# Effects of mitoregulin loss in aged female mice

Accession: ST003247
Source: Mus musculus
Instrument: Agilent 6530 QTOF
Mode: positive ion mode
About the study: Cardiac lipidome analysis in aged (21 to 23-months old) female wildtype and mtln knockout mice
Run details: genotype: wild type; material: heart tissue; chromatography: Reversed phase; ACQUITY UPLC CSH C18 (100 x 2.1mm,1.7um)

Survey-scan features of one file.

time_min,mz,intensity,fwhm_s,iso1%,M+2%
0.69,613.271,2.4e3,3,-,-
0.73,804.513,5.0e3,3,52,-
0.73,199.157,4.7e3,7,27,-
0.73,207.132,4.6e3,11,24,-
0.73,565.361,2.7e3,3,-,-
0.73,477.306,2.6e3,4,-,-
0.73,319.874,1.9e3,6,-,-
0.73,440.256,1.8e3,3,-,-
0.74,293.191,2.2e4,8,36,-
0.74,413.259,1.2e4,6,-,-
0.74,258.109,9.3e3,7,-,-
0.74,228.179,5.1e3,9,-,-
0.74,330.238,3.9e3,4,-,-
0.74,150.111,3.8e3,6,-,-
0.74,215.150,3.8e3,7,-,-
0.74,357.215,2.5e3,4,-,-
0.74,573.410,2.4e3,6,-,-
0.75,812.563,2.0e4,9,46,16
0.75,242.176,1.8e4,9,42,-
0.75,271.526,1.1e4,9,53,-
0.75,249.155,1.1e4,5,-,-
0.75,340.746,8.4e3,8,45,-
0.75,387.228,7.0e3,11,-,-
0.75,428.799,5.3e3,10,60,-
0.75,455.346,5.1e3,9,32,-
0.75,171.125,4.0e3,11,-,-
0.75,287.210,4.0e3,9,-,-
0.75,616.427,3.5e3,5,-,-
0.75,334.764,2.7e3,9,46,-
0.75,286.718,2.5e3,7,-,-
0.75,262.162,2.3e3,4,-,-
0.75,397.304,1.9e3,7,-,-
0.75,290.525,1.8e3,9,-,-
0.75,223.487,1.8e3,4,-,-
0.77,154.058,2.3e4,9,5,-
0.77,337.218,1.4e4,5,43,-
0.77,114.066,1.3e4,9,-,-
0.77,390.248,1.3e4,9,23,-
0.77,193.139,1.3e4,14,26,-
0.77,304.865,1.2e4,11,61,-
0.77,285.127,1.0e4,4,-,-
0.77,257.520,8.3e3,9,26,-
0.77,146.117,7.2e3,9,-,-
0.77,218.138,6.1e3,9,-,-
0.77,147.076,5.8e3,10,-,-
0.77,369.767,5.6e3,9,46,-
0.77,102.091,4.2e3,8,-,-
0.77,176.126,3.8e3,9,-,-
0.77,258.170,3.7e3,4,-,-
0.77,140.067,3.2e3,6,-,-
0.77,144.101,3.2e3,8,-,-
0.77,319.541,3.1e3,11,-,-
0.77,507.330,2.4e3,5,-,-
0.77,276.213,2.3e3,5,-,-
0.77,680.482,1.9e3,11,-,-
0.78,158.153,2.2e4,8,13,-
0.78,206.174,1.8e4,6,-,-
0.78,478.807,1.5e4,12,65,-
0.78,673.427,1.2e4,9,41,15
0.78,306.214,1.2e4,12,-,-
0.78,136.049,1.1e4,9,-,-
0.78,499.372,9.8e3,9,33,-
0.78,490.265,7.8e3,11,-,-
0.78,232.154,7.7e3,9,18,-
0.78,184.093,7.1e3,5,-,-
0.78,773.443,6.6e3,12,45,-
0.78,523.318,5.0e3,6,30,-
0.78,274.199,4.5e3,8,-,-
0.78,130.049,2.8e3,11,-,-
0.78,137.055,2.6e3,5,-,-
0.78,432.169,2.3e3,3,-,-
0.78,446.239,2.2e3,6,-,-
0.78,301.101,2.0e3,3,-,-
0.79,200.067,1.2e4,5,-,-
0.79,156.041,8.3e3,6,-,-
0.79,267.113,7.4e3,8,-,-
0.79,357.103,7.1e3,10,-,-
0.79,667.357,7.0e3,6,33,-
0.79,152.021,6.3e3,12,-,-
0.79,806.494,6.2e3,6,48,-
0.79,233.078,4.8e3,13,-,-
0.79,387.726,3.6e3,8,-,-
0.79,384.178,3.3e3,7,-,-
0.79,296.065,2.9e3,8,-,-
0.79,423.243,2.7e3,5,-,-
0.79,250.691,2.6e3,8,-,-
0.79,166.085,2.5e3,5,-,-
0.79,433.286,1.9e3,5,-,-
0.80,391.780,8.2e3,11,15,-
0.80,354.169,5.9e3,7,24,-
0.80,256.197,4.8e3,7,-,-
0.80,395.059,4.5e3,7,-,-
0.80,178.133,2.4e3,7,-,-
0.80,528.222,2.4e3,9,-,-
0.80,397.057,2.1e3,5,-,-
0.81,434.781,2.4e4,15,53,-
0.81,106.086,1.3e4,12,-,-
0.81,528.817,9.3e3,14,24,-
0.81,338.197,7.1e3,9,-,-
0.81,394.236,6.7e3,14,45,-
